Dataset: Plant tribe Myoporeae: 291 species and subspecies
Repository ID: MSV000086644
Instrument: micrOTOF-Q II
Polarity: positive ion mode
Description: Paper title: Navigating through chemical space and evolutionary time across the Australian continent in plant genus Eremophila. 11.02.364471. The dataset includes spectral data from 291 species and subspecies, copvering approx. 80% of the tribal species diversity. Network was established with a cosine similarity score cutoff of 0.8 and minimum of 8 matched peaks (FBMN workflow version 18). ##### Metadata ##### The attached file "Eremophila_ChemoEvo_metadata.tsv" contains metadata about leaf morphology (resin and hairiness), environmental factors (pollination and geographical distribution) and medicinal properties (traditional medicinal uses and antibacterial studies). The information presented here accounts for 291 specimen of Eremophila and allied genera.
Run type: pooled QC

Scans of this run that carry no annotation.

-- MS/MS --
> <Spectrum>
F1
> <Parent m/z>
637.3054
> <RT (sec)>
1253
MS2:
145.1069 / 0.043
337.0972 / 0.048
393.0820 / 0.057
459.7213 / 0.058
525.1898 / 0.095
581.2380 / 0.865
582.2464 / 0.344
637.3032 / 1.000

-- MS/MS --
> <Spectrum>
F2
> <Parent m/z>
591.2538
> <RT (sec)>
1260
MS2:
135.1145 / 0.049
144.1077 / 0.061
591.2493 / 1.000

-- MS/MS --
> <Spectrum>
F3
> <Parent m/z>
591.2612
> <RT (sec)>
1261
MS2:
189.1806 / 0.048
281.0892 / 0.051
589.2468 / 0.076
591.2614 / 1.000

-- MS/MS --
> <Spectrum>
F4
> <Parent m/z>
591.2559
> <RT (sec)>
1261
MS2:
537.3687 / 0.067
591.2567 / 1.000

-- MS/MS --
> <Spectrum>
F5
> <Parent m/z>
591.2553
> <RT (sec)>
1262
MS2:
107.1063 / 0.043
121.0989 / 0.042
503.3053 / 0.045
537.3676 / 0.040
591.2533 / 1.000

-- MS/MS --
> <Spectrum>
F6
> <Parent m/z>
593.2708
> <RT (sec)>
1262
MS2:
591.2585 / 0.400
593.2710 / 1.000

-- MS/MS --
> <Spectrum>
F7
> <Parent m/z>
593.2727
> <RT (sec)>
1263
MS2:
591.2582 / 0.259
591.4328 / 0.029
593.2703 / 1.000

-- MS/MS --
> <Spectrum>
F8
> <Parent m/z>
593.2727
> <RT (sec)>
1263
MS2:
485.2347 / 0.011
533.2593 / 0.018
591.2596 / 0.067
591.3891 / 0.013
593.2713 / 1.000

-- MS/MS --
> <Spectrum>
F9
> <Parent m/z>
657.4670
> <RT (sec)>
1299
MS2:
255.2164 / 0.111
273.2181 / 0.367
274.2251 / 0.110
285.2249 / 0.153
301.2141 / 0.450
302.2226 / 0.114
319.2321 / 0.080
596.1660 / 0.103
603.4384 / 1.000
604.4407 / 0.383

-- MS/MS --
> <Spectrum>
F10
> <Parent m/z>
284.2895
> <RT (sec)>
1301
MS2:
69.0704 / 0.472
71.0812 / 0.204
88.0764 / 1.000
93.0747 / 0.252
97.1015 / 0.223
102.0909 / 0.585
116.1147 / 0.182
130.1377 / 0.220
144.1369 / 0.270
255.0773 / 0.173

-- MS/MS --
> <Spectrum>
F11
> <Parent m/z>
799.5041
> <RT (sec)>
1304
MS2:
121.0988 / 0.076
135.1174 / 0.107
257.2393 / 0.058
268.2295 / 0.076
275.2643 / 0.057
285.2256 / 0.088
303.2284 / 1.000
304.2330 / 0.201
304.3489 / 0.059
498.2661 / 0.101

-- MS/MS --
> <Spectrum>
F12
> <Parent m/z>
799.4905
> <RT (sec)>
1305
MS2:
107.0841 / 0.064
175.1671 / 0.066
267.2029 / 0.174
285.2215 / 0.206
285.2711 / 0.066
303.2310 / 1.000
304.2336 / 0.331
305.2388 / 0.057
391.2510 / 0.056
781.5503 / 0.046

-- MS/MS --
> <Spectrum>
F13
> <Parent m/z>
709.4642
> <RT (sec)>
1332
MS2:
95.0823 / 0.065
127.1106 / 0.069
133.1037 / 0.065
149.1355 / 0.086
203.1550 / 0.065
267.2039 / 0.138
285.2188 / 0.284
303.2300 / 1.000
304.2288 / 0.172
304.2716 / 0.113

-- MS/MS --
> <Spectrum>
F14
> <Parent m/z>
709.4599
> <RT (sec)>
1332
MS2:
95.0818 / 0.048
99.0776 / 0.055
135.1117 / 0.046
207.1316 / 0.046
227.1786 / 0.060
257.2253 / 0.046
267.2075 / 0.123
285.2265 / 0.174
303.2300 / 1.000
304.2315 / 0.260

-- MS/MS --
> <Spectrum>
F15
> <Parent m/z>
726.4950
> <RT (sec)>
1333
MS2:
81.0706 / 0.097
121.1124 / 0.059
191.1358 / 0.056
241.1958 / 0.075
285.2239 / 0.117
286.2240 / 0.056
303.2304 / 1.000
304.2330 / 0.333
407.2771 / 0.062
710.4687 / 0.068

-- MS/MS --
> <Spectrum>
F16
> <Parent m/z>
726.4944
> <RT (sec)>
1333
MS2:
189.1543 / 0.051
227.1160 / 0.045
245.1446 / 0.077
255.2003 / 0.046
267.2242 / 0.069
285.2198 / 0.249
301.2148 / 0.047
303.2303 / 1.000
304.2332 / 0.268
407.2483 / 0.050

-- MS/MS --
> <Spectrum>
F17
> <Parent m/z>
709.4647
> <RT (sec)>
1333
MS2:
81.0686 / 0.050
135.1143 / 0.033
161.1309 / 0.042
227.1822 / 0.043
267.2085 / 0.120
275.2354 / 0.034
285.2178 / 0.142
286.2268 / 0.031
303.2313 / 1.000
304.2321 / 0.193

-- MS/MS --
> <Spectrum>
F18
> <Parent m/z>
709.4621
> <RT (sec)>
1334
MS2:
81.0680 / 0.048
135.1121 / 0.041
161.1325 / 0.078
179.1439 / 0.039
241.1932 / 0.046
267.2116 / 0.099
285.2191 / 0.170
286.2214 / 0.048
303.2301 / 1.000
304.2349 / 0.241

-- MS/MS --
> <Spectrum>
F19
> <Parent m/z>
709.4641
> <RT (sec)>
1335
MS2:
81.0690 / 0.036
107.0844 / 0.033
135.1160 / 0.036
161.1337 / 0.039
175.1456 / 0.037
179.1418 / 0.032
267.2103 / 0.107
285.2197 / 0.133
303.2311 / 1.000
304.2314 / 0.225

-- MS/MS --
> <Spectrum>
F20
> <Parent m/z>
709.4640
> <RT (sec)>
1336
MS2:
81.0693 / 0.060
109.0635 / 0.055
135.1184 / 0.047
137.0946 / 0.048
161.1312 / 0.053
175.1446 / 0.040
267.2086 / 0.087
285.2199 / 0.138
303.2300 / 1.000
304.2313 / 0.208

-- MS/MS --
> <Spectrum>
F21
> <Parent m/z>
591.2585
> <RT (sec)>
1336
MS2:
113.0953 / 0.055
184.0802 / 0.047
249.1329 / 0.050
257.2145 / 0.047
353.2042 / 0.044
589.1897 / 0.053
591.2562 / 1.000

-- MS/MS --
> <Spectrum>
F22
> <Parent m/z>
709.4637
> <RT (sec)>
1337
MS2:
81.0672 / 0.062
95.0866 / 0.047
135.1165 / 0.051
137.0933 / 0.049
179.1394 / 0.059
267.2119 / 0.088
275.2338 / 0.042
285.2215 / 0.192
303.2304 / 1.000
304.2347 / 0.250

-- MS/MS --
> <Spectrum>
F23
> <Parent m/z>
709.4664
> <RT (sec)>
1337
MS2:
81.0678 / 0.066
109.0629 / 0.044
123.1152 / 0.036
161.1322 / 0.041
267.2067 / 0.118
275.2332 / 0.043
285.2203 / 0.144
286.2195 / 0.039
303.2302 / 1.000
304.2335 / 0.214

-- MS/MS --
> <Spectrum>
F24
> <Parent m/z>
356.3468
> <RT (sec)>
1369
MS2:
62.0600 / 1.000
71.0857 / 0.406
81.0718 / 0.079
83.0873 / 0.084
85.1023 / 0.273
95.0840 / 0.297
109.1040 / 0.092
338.3406 / 0.212
339.3285 / 0.275
340.3613 / 0.106

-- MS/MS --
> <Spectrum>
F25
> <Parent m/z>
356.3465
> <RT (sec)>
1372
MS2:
62.0592 / 1.000
63.0618 / 0.065
71.0848 / 0.253
81.0687 / 0.142
83.0860 / 0.071
85.1001 / 0.191
95.0850 / 0.197
109.1020 / 0.115
338.3391 / 0.180
339.3246 / 0.254

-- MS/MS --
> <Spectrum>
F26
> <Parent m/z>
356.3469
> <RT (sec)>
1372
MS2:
62.0599 / 1.000
69.0697 / 0.096
71.0855 / 0.351
81.0686 / 0.114
85.1011 / 0.297
95.0854 / 0.243
109.1020 / 0.096
338.3402 / 0.256
339.3270 / 0.314
340.3313 / 0.092

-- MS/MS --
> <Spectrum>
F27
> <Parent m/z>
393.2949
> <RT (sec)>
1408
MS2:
123.1250 / 0.041
149.0245 / 0.144
151.0161 / 0.050
302.1863 / 0.043
376.2575 / 1.000
377.2597 / 0.349
377.4015 / 0.041

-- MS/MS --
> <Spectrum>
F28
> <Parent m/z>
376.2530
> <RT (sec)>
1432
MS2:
209.1248 / 0.297
292.1975 / 1.000
293.1810 / 0.670
302.1958 / 0.503
304.1839 / 0.281

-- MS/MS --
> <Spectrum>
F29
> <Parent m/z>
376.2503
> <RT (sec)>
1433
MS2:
275.1712 / 0.476
292.1991 / 0.364
293.1812 / 0.567
302.1820 / 1.000
358.2412 / 0.267
